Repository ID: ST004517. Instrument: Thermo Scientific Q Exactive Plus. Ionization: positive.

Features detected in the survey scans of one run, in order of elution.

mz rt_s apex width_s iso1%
170.045 89 3.8e6 6 9
319.150 89 2.8e6 5 19
142.050 89 2.2e6 6 7
358.197 89 1.6e6 13 -
552.179 89 1.5e6 4 23
400.182 89 8.0e5 5 16
132.052 89 6.9e5 5 -
113.034 90 4.0e6 5 5
129.102 90 1.2e6 5 -
537.168 90 1.1e6 4 22
133.107 90 1.0e6 6 -
117.055 90 8.6e5 6 -
99.044 90 6.3e5 9 -
138.091 90 2.7e6 5 8
98.512 90 2.3e6 16 -
406.171 90 6.9e5 4 -
88.076 91 2.4e6 16 -
422.213 91 1.1e6 12 17
416.225 91 8.9e5 6 16
114.091 93 3.3e6 8 -
187.108 93 9.6e5 7 -
436.192 93 9.1e5 11 20
538.224 94 1.1e6 8 26
408.197 94 7.6e5 7 -
151.061 94 7.4e5 6 -
229.118 94 3.0e6 5 11
212.103 94 1.4e6 5 13
195.076 94 6.8e5 5 -
114.091 96 3.1e6 4 -
88.076 96 2.6e6 7 -
230.113 96 1.0e6 6 14
220.118 97 3.3e6 39 10
409.181 97 2.4e6 16 -
133.099 97 2.1e6 13 -
340.197 97 6.6e5 14 14
294.154 97 4.6e6 9 14
261.144 97 1.9e6 9 13
257.113 99 3.0e6 9 12
144.066 99 1.5e6 6 -
114.091 100 3.4e6 3 -
